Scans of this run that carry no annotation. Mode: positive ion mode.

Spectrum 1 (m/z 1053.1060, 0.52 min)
132.097,13 170.057,4 175.000,8 220.039,6 675.924,5
922.008,100 922.190,4 923.016,27

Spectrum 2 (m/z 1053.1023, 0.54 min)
112.898,5 132.100,12 175.004,9 265.243,5 775.417,6
852.542,7 855.459,5 922.007,100 922.195,4 923.012,47
924.011,6 925.008,4

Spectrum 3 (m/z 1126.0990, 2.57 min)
118.069,9 118.084,10 144.086,14 146.063,16 147.056,12
175.001,14 188.070,83 189.071,25 190.070,13 205.096,100
206.099,36 227.083,8 249.068,10 291.052,11 353.178,13
365.104,11 588.018,9 721.021,8 722.041,14 745.322,12
767.936,11 785.124,10 797.302,10 844.841,8 845.182,10
859.313,10 921.996,28 945.002,8 969.127,10 989.105,9
992.039,10 1023.076,8 1058.079,11 1097.442,10 1102.003,9
1124.034,9

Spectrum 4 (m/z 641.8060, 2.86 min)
87.064,8 143.081,9 143.118,15 155.083,10 171.074,9
171.112,14 204.082,8 276.112,14 281.134,8 304.904,9
306.064,8 321.062,8 341.195,14 367.166,8 397.168,9
419.194,10 423.199,21 425.403,9 438.703,8 442.471,10
442.709,8 454.205,10 471.213,11 471.718,36 472.747,14
500.726,16 504.224,9 518.145,9 541.178,9 546.565,11
556.753,100 557.259,56 557.750,23 613.784,8 625.352,10
632.286,9

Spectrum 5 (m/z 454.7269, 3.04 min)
84.043,13 129.102,22 143.084,16 166.029,16 167.086,17
167.127,14 169.091,14 170.064,13 171.071,14 173.022,13
180.907,14 189.086,100 195.149,14 197.126,14 215.139,13
229.155,36 241.061,13 267.121,14 285.161,15 286.154,14
297.158,15 299.112,14 301.149,13 302.147,14 311.187,15
325.207,14 364.174,16 365.215,13 366.140,16 367.200,14
389.210,14 407.254,13 410.232,14 422.203,13 434.268,14
450.358,13

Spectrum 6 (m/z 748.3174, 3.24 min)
104.049,13 127.057,14 167.083,14 177.029,13 187.930,12
199.070,17 201.097,12 217.117,100 218.121,11 222.119,13
226.113,13 243.096,15 254.081,12 271.148,11 286.142,13
290.096,15 304.097,14 375.172,14 397.223,13 401.169,27
415.135,18 418.189,16 433.143,31 433.189,12 434.193,12
438.195,13 487.170,20 504.216,20 514.206,18 515.193,12
532.204,47 532.336,12 534.189,21 550.704,12 666.290,14
748.320,14

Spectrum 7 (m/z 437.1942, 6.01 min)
94.043,13 122.055,10 132.046,12 140.070,9 145.097,10
149.070,10 155.946,14 176.057,11 176.897,8 177.088,9
181.016,11 184.071,13 186.921,9 193.971,11 198.955,7
247.208,9 251.004,10 253.321,10 261.099,15 282.853,6
284.282,5 285.937,10 297.171,10 303.046,7 303.122,10
310.945,8 322.973,7 324.214,10 335.099,5 351.145,10
353.208,5 353.234,9 375.154,6 411.150,6 434.214,10
437.192,100

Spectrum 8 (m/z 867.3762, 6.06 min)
100.076,7 124.039,7 164.034,7 199.039,6 225.124,6
327.883,6 338.668,6 344.317,7 351.190,6 372.188,5
381.076,7 393.295,5 394.913,5 396.016,6 437.183,11
445.113,6 446.952,6 447.024,6 452.381,5 453.169,100
453.934,5 454.168,37 454.244,8 455.167,13 456.165,5
456.484,6 590.731,5 605.563,5 627.771,6 664.112,5
670.932,5 675.889,6 691.200,6 712.066,6 713.297,6
738.160,6

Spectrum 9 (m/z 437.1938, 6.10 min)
84.898,2 87.049,3 108.094,3 108.994,3 109.094,3
120.089,3 121.071,3 121.092,3 123.120,3 135.078,4
145.004,3 167.963,3 184.072,3 215.039,3 221.027,3
237.111,3 244.076,3 250.041,2 265.133,3 267.040,3
284.178,3 287.118,2 297.082,3 303.116,6 304.119,5
319.048,2 326.983,2 365.036,3 368.798,3 371.919,2
381.208,3 385.321,3 397.045,2 401.923,3 418.327,3
437.194,100

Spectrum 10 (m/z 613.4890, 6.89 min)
127.111,14 171.134,10 181.046,9 184.074,13 215.112,9
227.181,11 231.062,8 253.207,12 264.962,9 283.191,9
294.695,13 295.700,12 310.854,10 318.241,100 318.290,17
319.245,48 320.245,18 323.116,10 349.311,13 360.795,11
366.157,10 381.200,9 388.281,9 413.867,10 425.410,21
443.835,12 445.268,18 457.197,9 465.025,9 469.171,13
484.318,11 488.009,9 508.373,9 535.551,13 550.307,11
578.809,10

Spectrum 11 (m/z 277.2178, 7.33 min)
113.939,6 121.028,31 139.006,6 149.022,100 150.024,11
155.087,8 156.841,3 158.962,3 172.948,4 175.066,7
178.081,4 186.989,8 188.110,6 190.965,8 191.080,6
198.104,7 200.036,5 217.105,7 218.104,6 252.922,8
272.154,7

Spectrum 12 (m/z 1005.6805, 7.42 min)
104.048,5 104.107,7 184.067,10 185.074,7 351.260,9
354.008,5 372.157,6 403.264,5 465.287,5 480.167,5
482.325,10 483.334,7 484.336,5 487.289,5 506.362,11
521.204,6 524.370,100 524.745,5 525.371,31 526.289,11
527.374,6 527.446,9 546.356,15 547.368,5 555.814,6
562.314,7 563.328,6 608.580,6 635.058,6 649.085,5
656.338,5 730.053,5 767.314,5 809.964,6 908.442,5
1003.574,6

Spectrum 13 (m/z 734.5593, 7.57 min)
81.067,7 104.111,11 136.106,9 140.066,9 184.071,100
184.108,9 185.020,7 185.074,10 185.096,6 186.071,8
189.134,9 192.007,7 194.968,7 200.945,8 204.082,10
239.105,6 248.008,13 263.233,10 275.209,8 295.235,9
325.163,9 341.968,8 379.231,7 390.917,10 428.167,7
450.742,10 478.339,9 482.264,6 494.215,7 530.292,7
532.372,7 541.298,6 542.302,9 573.403,7 575.361,7
591.538,7

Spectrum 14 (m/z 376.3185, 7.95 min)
96.078,37 98.984,28 101.061,41 112.014,30 124.037,25
125.029,32 153.139,27 172.084,33 172.949,40 182.083,100
184.075,39 195.092,77 214.897,30 224.019,33 235.032,28
250.246,27 259.855,14 282.125,21 293.203,15 332.159,38
336.316,30 374.309,22 376.317,78

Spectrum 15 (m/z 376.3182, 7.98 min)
133.094,16 150.970,20 172.975,24 173.095,14 182.086,100
183.063,16 183.090,26 194.029,14 195.089,38 201.016,27
217.032,23 231.108,24 239.127,27 240.146,23 249.106,13
249.250,18 264.263,23 267.267,26 273.195,21 298.970,20
304.911,21 321.229,14 334.161,17 343.219,14 350.736,14

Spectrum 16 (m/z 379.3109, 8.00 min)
78.061,7 93.070,6 98.984,4 124.997,5 139.086,4
152.002,4 157.103,5 160.953,6 170.134,3 176.068,3
178.052,4 182.086,15 183.084,5 184.073,9 186.793,6
191.025,4 195.090,5 195.135,3 196.091,4 196.877,4
206.803,3 215.060,4 242.099,3 247.242,6 251.146,4
254.132,4 255.124,3 265.179,4 267.124,3 323.210,3
333.384,4 338.126,4 363.272,3 366.740,3 377.383,3
379.309,100

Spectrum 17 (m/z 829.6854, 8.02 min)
125.000,5 163.078,4 167.981,5 183.973,4 184.073,100
184.814,5 185.078,9 185.107,5 191.999,5 204.100,5
212.778,5 252.271,11 254.284,5 263.250,5 264.269,21
282.290,5 283.022,7 296.203,4 324.322,5 422.314,5
495.211,4 551.507,5 552.503,7 552.946,5 602.517,5
618.599,7 619.627,5 630.612,9 631.631,10 648.624,9
649.619,6 650.634,5 683.549,4 687.612,5 690.656,4
826.652,5

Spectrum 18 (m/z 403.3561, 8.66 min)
105.048,51 108.050,48 109.096,92 119.088,41 121.064,56
149.133,60 161.132,41 176.113,47 177.124,67 182.085,37
184.072,57 195.101,71 213.160,60 215.179,58 224.192,46
237.960,56 241.192,56 248.243,46 256.268,44 259.230,37
264.271,100 265.272,38 290.994,31 297.250,47 298.138,32
301.149,67 301.291,57 326.297,60 334.299,29 342.324,53
366.324,56 367.341,57 385.372,41 387.247,41

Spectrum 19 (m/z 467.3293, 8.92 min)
84.076,9 100.108,13 108.067,15 123.122,10 124.075,11
125.076,15 137.071,13 146.889,9 157.083,10 165.067,10
165.123,13 183.060,9 184.068,22 198.149,12 199.053,100
199.084,13 200.057,10 233.137,10 253.837,10 254.284,8
255.131,11 257.818,9 278.298,9 283.250,21 322.210,9
322.353,13 342.292,10 343.175,10 345.059,9 369.349,9
370.350,13 389.292,11 409.335,8 415.345,9 433.229,9
465.433,12

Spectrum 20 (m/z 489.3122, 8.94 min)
101.069,23 145.985,14 166.090,9 172.095,6 191.165,10
201.058,11 208.126,11 210.183,14 217.099,8 246.243,8
248.999,15 252.089,9 262.103,11 263.237,9 272.181,8
294.320,12 320.222,10 327.332,6 340.411,9 342.314,9
344.137,11 345.137,10 361.116,13 370.350,11 391.016,8
424.027,8 431.253,10 451.012,8 457.227,9 477.896,8
485.456,6 486.298,12 487.350,11 487.394,13 489.309,100

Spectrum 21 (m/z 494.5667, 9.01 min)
112.088,10 120.075,10 120.977,9 151.075,10 155.009,9
178.118,5 184.073,11 184.948,6 185.118,7 192.093,7
206.146,8 210.193,8 212.033,5 250.142,7 251.095,6
253.043,6 267.225,5 270.311,7 285.272,7 285.961,9
306.207,7 307.112,6 345.052,6 349.300,12 351.238,9
363.162,6 365.021,5 376.287,6 395.447,7 413.354,8
433.353,8 441.401,6 454.304,5 488.800,11 492.315,8
494.565,100

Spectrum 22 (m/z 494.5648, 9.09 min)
95.085,5 121.101,6 135.002,5 144.079,6 152.994,6
184.072,12 194.015,7 196.130,9 209.111,8 212.108,7
213.218,6 224.078,6 224.132,4 242.278,7 243.290,5
251.048,5 253.115,5 262.038,6 271.322,6 292.220,5
321.129,3 346.978,6 378.256,5 396.720,4 409.410,4
431.018,6 433.249,3 456.330,4 479.274,5 480.402,5
482.247,6 489.542,3 491.475,3 491.563,4 492.381,9
494.563,100

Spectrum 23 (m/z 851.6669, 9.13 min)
103.124,8 104.111,10 120.963,18 121.099,9 125.000,8
132.153,11 138.047,9 164.011,11 184.072,100 184.113,10
185.075,16 186.072,8 204.105,9 205.196,11 284.004,9
307.983,9 365.100,9 410.368,10 455.375,8 508.153,9
543.340,10 566.574,9 577.508,15 591.484,9 624.502,9
663.603,11 668.598,8 715.528,9 775.584,8 783.579,12
790.570,12 791.579,9 792.585,11 794.524,8 823.433,13
851.671,55

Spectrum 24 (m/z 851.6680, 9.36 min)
86.093,15 146.978,11 171.136,11 184.073,100 232.078,15
233.167,11 235.101,11 247.048,13 251.082,12 260.104,13
263.233,13 267.260,11 274.985,13 305.978,14 361.837,13
366.366,11 402.178,15 450.371,12 453.375,13 472.038,12
506.370,11 522.347,14 589.551,14 640.222,12 668.608,13
669.584,19 670.624,12 673.183,11 726.571,12 754.511,11
780.550,14 782.565,15 783.571,12 792.578,11 848.620,11
851.670,61

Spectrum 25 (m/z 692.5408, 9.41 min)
82.072,11 97.004,8 104.105,10 168.066,10 184.072,100
184.107,11 187.076,11 204.082,9 211.139,10 247.236,11
248.249,8 292.023,11 308.175,8 311.289,10 337.238,9
351.216,13 352.237,11 382.221,10 411.174,9 479.278,9
523.459,8 536.499,10 545.422,9 549.456,13 549.495,13
551.505,34 575.514,8 628.542,13 632.445,9 656.312,8
673.178,10 689.505,13 689.637,9 690.543,10 690.603,8
690.670,8

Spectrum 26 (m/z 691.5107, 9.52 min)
97.102,8 98.054,10 104.109,8 111.082,9 135.115,8
157.968,8 172.050,7 184.072,46 213.015,10 219.139,8
230.150,8 239.099,8 265.275,7 282.274,8 283.264,7
293.304,9 317.215,7 353.224,13 373.143,8 397.294,9
397.464,9 409.286,8 412.949,9 519.938,7 549.498,8
550.563,10 551.500,26 551.571,7 552.507,10 576.711,8
636.470,7 677.584,7 688.490,11 688.678,7 689.493,10
691.511,100

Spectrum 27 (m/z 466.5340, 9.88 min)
95.085,7 105.067,8 109.098,10 125.082,7 130.089,8
132.099,10 132.984,6 134.011,4 135.120,10 140.070,8
159.102,9 184.070,5 195.964,7 203.177,5 207.155,7
214.247,8 239.155,6 242.285,5 254.290,7 261.193,7
265.240,9 273.113,7 298.276,7 299.960,4 320.172,6
334.816,4 339.246,7 382.299,7 386.180,6 386.731,8
394.348,12 423.384,8 426.457,5 427.295,7 464.427,7
466.536,100

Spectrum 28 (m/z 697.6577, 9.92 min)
45.920,9 104.103,9 107.087,7 128.086,7 139.072,7
151.155,7 155.180,8 164.004,10 184.074,42 185.072,8
227.148,7 242.282,8 262.170,8 266.287,8 273.182,10
282.275,8 291.211,8 311.289,14 312.314,9 343.852,11
353.047,7 360.323,100 361.136,8 361.326,43 420.909,8
486.291,8 554.507,7 560.501,7 595.023,8 599.459,8
633.496,7 652.458,8 694.629,13 695.465,8 695.507,8
695.640,8

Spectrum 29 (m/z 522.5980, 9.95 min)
85.100,12 104.107,13 152.132,10 165.095,14 184.073,12
186.182,10 214.067,12 219.149,14 221.122,14 231.102,11
254.293,12 268.305,9 270.313,18 280.298,9 282.312,21
284.269,12 308.298,8 310.301,15 323.149,7 329.187,10
364.258,10 365.287,20 377.333,11 391.162,12 417.361,9
477.372,13 478.374,11 478.522,8 506.479,11 519.409,17
519.494,15 520.365,8 520.424,11 520.510,8 520.583,16
522.599,100

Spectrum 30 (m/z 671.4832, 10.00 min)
46.994,18 101.071,19 105.067,17 119.082,17 120.988,12
140.141,11 156.140,12 165.149,14 179.176,15 184.079,13
220.912,12 231.214,11 243.208,11 265.269,15 300.339,13
321.318,14 327.099,18 333.201,18 336.291,12 356.290,16
383.225,16 389.218,23 433.303,11 469.219,12 493.125,11
548.151,11 627.462,13 631.487,11 632.431,12 633.196,12
650.601,16 652.474,16 669.424,12 669.471,18 669.632,12
671.486,100

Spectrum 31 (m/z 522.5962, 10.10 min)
89.058,8 105.069,12 113.070,10 142.834,7 162.049,8
176.063,7 184.073,6 205.152,8 207.991,7 227.202,11
238.175,6 251.042,8 270.318,6 272.333,8 279.264,6
284.286,7 288.143,7 298.341,8 345.203,7 367.296,6
391.209,9 422.211,6 424.416,6 434.371,6 436.321,9
436.483,8 464.526,9 479.396,8 481.346,7 482.376,6
506.540,8 508.534,6 519.395,7 520.572,10 520.604,8
522.596,100

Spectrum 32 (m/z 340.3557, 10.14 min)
88.073,54 151.102,53 154.848,42 166.082,61 171.074,60
175.064,50 184.073,100 191.861,39 202.130,39 225.112,50
256.135,52 259.198,30 267.118,59 284.289,60 290.754,23
296.151,44 296.296,58 297.151,30 305.140,74 336.363,38
338.331,24

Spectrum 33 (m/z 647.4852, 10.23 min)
81.067,21 124.996,14 131.088,18 133.087,29 150.084,19
163.114,20 184.072,29 262.257,16 264.270,35 282.279,27
284.285,13 293.220,17 335.220,15 337.279,17 353.327,12
365.188,13 367.352,13 368.398,34 375.821,16 387.216,20
388.097,13 436.121,15 483.417,15 531.396,12 583.731,12
584.423,15 587.589,14 592.940,19 609.462,19 629.484,18
643.587,14 644.677,29 645.470,33 645.539,16 645.603,15
647.483,100

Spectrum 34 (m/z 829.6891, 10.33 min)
86.102,13 121.101,10 131.125,9 135.104,10 136.118,9
165.105,9 184.073,100 185.077,21 244.897,11 247.243,11
252.268,19 264.270,30 265.268,34 266.273,10 282.273,12
283.281,9 307.303,9 466.505,10 569.373,9 609.717,10
630.615,17 630.726,9 631.630,19 632.633,10 648.639,20
649.639,27 721.442,10 767.548,13 787.526,11 810.671,18
811.686,11 825.628,20 826.620,23 827.599,17 827.651,11
829.683,16

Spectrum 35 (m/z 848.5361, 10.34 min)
88.041,14 120.968,15 138.129,15 146.983,22 184.073,55
233.088,21 233.176,15 265.159,13 265.250,13 305.982,22
348.142,14 349.043,23 495.387,15 539.293,16 583.237,15
605.533,15 623.499,20 684.656,16 721.462,19 723.474,17
726.581,16 780.553,100 780.630,30 781.565,51 782.557,23
783.560,29 788.486,15 788.527,25 792.572,14 794.600,15
801.619,16 810.598,15 828.529,13 833.474,15 845.084,17
845.425,15

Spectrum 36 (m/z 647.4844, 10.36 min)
80.945,11 86.097,11 121.060,10 134.029,10 151.006,9
154.095,10 155.103,11 165.169,12 175.120,10 184.074,17
185.075,9 211.038,9 216.930,9 252.262,12 264.271,40
265.266,9 279.167,9 282.281,10 283.274,12 297.236,12
333.199,10 335.224,8 337.056,8 391.208,8 391.241,8
433.237,11 478.348,9 517.367,8 533.377,9 538.377,9
620.074,11 632.626,8 644.591,8 645.358,7 645.465,14
647.481,100

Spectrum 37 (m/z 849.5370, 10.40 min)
117.086,17 177.106,18 184.067,17 221.133,23 235.156,25
271.154,30 297.075,23 314.001,16 348.237,19 427.257,19
488.332,19 492.982,25 539.171,17 547.405,18 590.473,21
604.559,19 623.418,22 645.458,25 659.390,19 661.625,25
662.627,23 673.301,17 674.302,20 677.568,23 705.676,18
728.548,18 780.547,100 781.548,39 782.573,30 783.558,25
789.623,17 810.743,20 847.462,17 847.574,20 847.939,17
849.541,29

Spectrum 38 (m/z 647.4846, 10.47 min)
124.086,8 139.105,9 176.060,11 184.075,9 203.175,10
233.028,9 254.049,10 264.266,24 264.312,13 265.263,13
266.284,8 270.177,12 281.265,14 281.741,11 282.277,11
290.252,8 300.284,8 313.276,17 331.177,8 335.218,10
349.226,10 350.263,10 391.240,14 400.248,8 423.343,12
438.274,9 450.169,12 490.383,8 508.373,8 520.428,10
537.374,8 581.596,9 590.519,8 645.478,38 645.613,9
647.485,100

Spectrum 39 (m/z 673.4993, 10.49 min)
108.081,10 109.098,7 111.061,6 137.105,8 141.093,7
164.106,9 173.116,7 179.112,7 179.136,8 187.095,6
187.125,7 234.024,7 254.315,7 265.276,7 267.154,8
334.212,6 335.016,7 336.221,7 338.349,6 348.324,7
376.202,7 377.352,6 391.242,13 391.270,7 475.491,6
531.405,6 561.399,9 572.200,7 576.526,9 578.446,7
587.295,6 610.641,7 610.685,7 629.465,8 671.596,6
673.501,100

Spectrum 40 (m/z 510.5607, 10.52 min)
85.025,10 123.078,10 128.140,8 132.105,12 177.167,10
200.861,8 212.204,11 229.093,11 254.284,19 258.282,13
259.297,9 265.266,9 268.292,8 270.308,9 271.250,10
282.311,27 284.289,8 285.339,8 286.311,11 324.361,11
336.370,10 336.810,10 382.237,10 397.369,10 397.822,11
403.400,9 459.388,9 462.397,10 464.519,9 492.549,17
507.356,10 507.569,11 508.328,8 508.578,100 508.692,11
510.560,62

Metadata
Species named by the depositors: Homo sapiens
MS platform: maXis
Preparation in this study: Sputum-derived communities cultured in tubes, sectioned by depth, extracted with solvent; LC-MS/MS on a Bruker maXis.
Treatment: tobramycin
Material: sputum culture section
Data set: 3D WinCF Tubes
